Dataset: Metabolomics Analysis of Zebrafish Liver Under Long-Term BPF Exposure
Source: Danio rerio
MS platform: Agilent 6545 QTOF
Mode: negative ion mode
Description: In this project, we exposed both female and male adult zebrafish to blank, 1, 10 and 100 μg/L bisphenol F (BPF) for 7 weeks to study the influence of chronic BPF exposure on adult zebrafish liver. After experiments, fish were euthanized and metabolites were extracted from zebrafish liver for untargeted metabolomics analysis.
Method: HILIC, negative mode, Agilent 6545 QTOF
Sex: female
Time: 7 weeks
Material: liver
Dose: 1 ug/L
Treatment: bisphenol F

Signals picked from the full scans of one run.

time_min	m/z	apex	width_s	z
0.30	119.0	1.1e4	6	-
0.46	119.0	1.1e4	7	-
0.56	119.0	1.1e4	6	-
0.59	103.0	6.3e2	18	-
0.61	183.9	9.6e2	4	-
0.61	261.9	5.4e2	6	-
0.64	311.2	7.3e2	5	-
0.68	89.0	6.9e2	19	-
0.69	173.0	3.0e3	16	1
0.69	208.9	6.5e2	15	-
0.71	95.0	1.4e4	71	-
0.71	171.0	6.6e2	18	-
0.71	258.9	5.3e2	15	-
0.73	157.1	5.7e2	10	-
0.73	143.1	5.6e2	8	-
0.74	104.0	1.9e3	19	-
0.79	83.0	5.9e2	18	-
0.81	166.1	2.7e3	23	-
0.81	154.9	4.7e2	13	-
0.83	336.9	1.1e3	16	-
0.83	96.0	7.5e2	27	-
0.83	169.1	7.2e2	18	-
0.83	115.1	6.6e2	33	-
0.86	143.1	4.7e2	5	-
0.88	250.0	7.3e2	27	-
0.91	509.3	9.0e4	5	1
0.91	865.5	8.7e4	5	1
0.91	507.3	1.6e3	6	1
0.91	525.3	9.3e2	6	-
0.91	495.3	7.0e2	5	-
0.93	473.3	6.5e3	7	1
0.93	339.2	3.8e3	6	1
0.93	747.5	1.9e3	5	1
0.93	773.5	1.4e3	5	1
0.93	590.4	8.5e2	6	-
0.93	771.5	6.7e2	4	-
0.93	535.3	6.3e2	6	-
0.93	309.2	5.9e2	7	-
0.94	311.2	5.9e3	7	1
0.94	325.2	5.7e3	7	1
0.94	434.2	4.5e3	6	1
0.94	321.2	3.1e3	6	1
0.94	265.1	2.8e3	6	-
0.94	297.2	2.3e3	7	1
0.94	388.3	2.1e3	5	1
0.94	143.1	5.5e2	13	-
0.94	418.3	5.4e2	12	-
0.94	279.2	4.7e2	6	-
0.96	362.2	5.0e3	7	1
0.96	408.2	4.0e3	6	1
0.96	605.4	3.5e3	5	1
0.96	229.1	1.8e3	6	-
0.96	360.2	1.8e3	7	1
0.96	386.2	1.7e3	6	1
0.96	337.3	9.1e2	7	-
0.96	269.2	8.6e2	5	-
0.96	719.5	8.5e2	5	-
0.96	370.0	8.4e2	6	-
0.96	310.3	7.9e2	6	-
0.96	354.2	6.0e2	6	-
0.96	591.4	5.6e2	7	-
0.96	412.3	5.2e2	5	-
0.98	327.2	3.4e5	6	1
0.98	281.3	1.8e5	7	1
0.98	883.5	3.9e4	5	1
0.98	881.5	2.8e4	5	1
0.98	885.6	1.3e4	5	1
0.98	834.5	1.3e4	4	1
0.98	806.5	5.7e3	5	1
0.98	331.3	2.5e3	7	1
0.98	307.3	2.1e3	8	1
0.98	879.5	2.0e3	5	1
0.98	305.2	1.9e3	7	-
0.98	909.6	1.3e3	5	1
0.98	907.5	1.1e3	5	1
0.98	832.5	9.5e2	5	1
0.98	332.2	8.4e2	6	-
0.98	357.3	8.1e2	8	-
0.98	355.3	7.8e2	7	-
0.98	499.3	7.4e2	6	-
0.98	334.2	7.4e2	6	-
0.98	358.2	6.5e2	6	-
0.98	349.3	6.5e2	6	-
0.98	869.5	6.0e2	8	-
0.98	905.5	5.4e2	5	-
0.98	271.2	5.0e2	6	-
0.99	279.2	8.8e4	7	1
0.99	301.2	6.1e4	6	1
0.99	249.0	4.8e4	28	-
0.99	253.2	7.6e3	7	1
0.99	855.5	6.6e3	6	1
0.99	277.2	4.3e3	8	1
0.99	857.5	4.1e3	6	1
0.99	454.2	1.4e3	6	1
0.99	267.2	1.3e3	8	-
0.99	305.2	1.1e3	6	-
0.99	275.2	8.8e2	7	-
1.01	429.4	7.2e3	6	1
1.01	697.3	2.8e3	4	-
1.01	309.2	2.4e3	6	-
